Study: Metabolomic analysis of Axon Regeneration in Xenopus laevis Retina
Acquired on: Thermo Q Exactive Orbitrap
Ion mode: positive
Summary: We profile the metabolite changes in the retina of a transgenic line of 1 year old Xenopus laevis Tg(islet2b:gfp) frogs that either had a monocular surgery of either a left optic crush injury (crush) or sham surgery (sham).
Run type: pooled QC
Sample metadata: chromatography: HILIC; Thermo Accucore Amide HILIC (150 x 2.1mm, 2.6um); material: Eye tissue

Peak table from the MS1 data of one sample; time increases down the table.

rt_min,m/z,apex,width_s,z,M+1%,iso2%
12.96,305.1559,9.7e4,3,1,12,-
12.96,300.3249,9.2e4,5,1,19,-
12.96,118.1225,8.9e4,6,1,7,-
12.96,255.1557,8.9e4,4,1,14,-
12.96,215.1247,8.7e4,5,1,9,-
12.96,353.1439,8.0e4,7,-,-,-
12.96,155.1440,7.2e4,7,-,-,-
12.96,202.1794,6.6e4,3,1,11,-
12.96,360.3610,6.6e4,6,1,31,-
12.96,125.1071,5.8e4,5,-,-,-
12.96,331.2078,5.4e4,3,1,17,-
12.96,349.1819,5.4e4,3,1,13,-
12.96,196.2053,5.1e4,5,1,17,-
12.96,130.1587,5.1e4,5,-,-,-
12.96,226.9506,4.9e4,3,-,-,-
12.96,353.1844,4.9e4,18,-,-,-
12.96,132.1016,4.6e4,6,1,12,22
12.96,119.1177,4.2e4,5,-,-,-
12.96,493.3117,3.9e4,3,1,32,-
12.96,393.2079,3.4e4,3,1,15,-
12.96,139.1225,3.4e4,6,-,-,-
12.96,283.3178,3.3e4,6,1,28,22
12.96,581.3639,3.3e4,3,1,30,-
12.96,537.3378,3.0e4,5,1,35,-
12.98,279.0923,2.0e5,11,-,-,-
12.98,144.9817,1.4e5,12,-,-,-
12.98,240.1796,3.0e4,13,1,15,-
13.00,104.1088,9.7e4,3,-,-,-
13.00,104.1056,9.3e4,4,-,-,-
13.00,104.1046,3.6e4,5,-,-,-
13.00,104.1050,2.9e4,5,-,-,-
13.06,83.0607,1.1e5,12,-,-,-
13.06,79.9901,6.6e4,7,-,-,-
13.09,105.0424,4.0e5,3,-,-,-
13.14,88.1124,3.4e5,3,1,6,-
13.14,102.1278,2.6e5,3,1,7,4
13.14,103.0948,5.6e4,3,-,-,-
13.14,95.0606,5.5e4,3,-,-,-
13.14,111.0916,5.4e4,3,-,-,-
13.14,87.1001,5.3e4,3,-,-,-
13.14,100.1122,4.7e4,2,-,-,-
13.14,81.0451,3.4e4,2,-,-,-
13.14,123.0789,3.2e4,3,-,-,-
13.14,97.0762,2.9e4,3,-,-,-
13.18,102.0915,3.5e5,5,-,-,-
13.18,273.1662,2.5e5,3,1,12,-
13.18,113.1073,2.1e5,3,1,9,-
13.18,203.1748,1.8e5,3,-,-,-
13.18,217.1039,1.6e5,3,1,8,-
13.18,337.1451,1.3e5,3,1,19,-
13.18,263.0880,1.2e5,3,1,19,-
13.18,215.1247,1.1e5,3,1,9,-
13.18,261.1299,9.4e4,3,1,13,-
13.18,305.1559,8.2e4,3,1,14,-
13.18,255.1557,7.7e4,3,1,15,-
13.18,202.1795,5.7e4,3,-,-,-
13.18,299.3127,5.3e4,3,-,-,-
13.18,277.1131,5.3e4,3,1,21,-
13.18,226.9507,5.1e4,3,-,-,-
13.18,349.1820,4.8e4,3,-,-,-
13.18,283.3178,3.7e4,3,-,-,-
13.18,79.9901,3.2e4,4,-,-,-
13.18,250.2004,3.0e4,3,-,-,-
13.23,279.0923,3.5e5,2,1,20,-
13.23,298.3093,3.0e5,3,1,22,-
13.23,352.1811,3.0e5,2,1,22,2
13.23,332.3299,3.0e5,3,-,-,-
13.23,146.1171,2.2e5,3,1,7,3
13.23,304.2987,2.1e5,3,1,22,3
13.23,282.3145,2.0e5,3,1,19,9
13.23,273.1662,1.8e5,3,1,14,-
13.23,256.2989,1.8e5,3,1,19,-
13.23,324.1500,1.4e5,2,1,26,2
13.23,155.1440,1.3e5,2,1,5,-
13.23,263.0879,1.3e5,3,1,20,5
13.23,300.3250,1.2e5,3,1,21,-
13.23,146.9799,1.1e5,3,1,4,-
13.23,167.1538,1.1e5,3,1,9,26
13.23,353.1440,1.1e5,3,1,29,-
13.23,217.1040,1.0e5,3,-,-,-
13.23,118.1225,9.1e4,3,-,-,-
13.23,132.1016,8.1e4,3,1,11,14
13.23,215.1247,7.7e4,3,-,-,-
13.23,360.3611,7.1e4,3,1,29,-
13.23,313.1973,6.8e4,3,1,16,-
13.23,261.1299,6.2e4,3,-,-,-
13.23,277.1131,6.1e4,3,-,-,-
13.23,296.2937,5.9e4,3,-,-,-
13.23,305.1559,5.8e4,3,-,-,-
13.23,337.1451,5.8e4,3,1,28,-
13.23,255.1557,5.0e4,3,-,-,-
13.23,240.1797,4.8e4,3,1,8,-
13.23,346.3091,4.0e4,3,1,23,-
13.23,153.1382,3.8e4,3,-,-,-
13.23,296.2421,3.8e4,2,1,16,-
13.23,226.9507,3.7e4,3,-,-,-
13.23,193.1330,3.7e4,3,-,-,-
13.23,202.1795,3.6e4,3,-,-,-
13.23,331.2078,3.4e4,3,-,-,-
13.23,532.3825,3.0e4,3,1,27,-
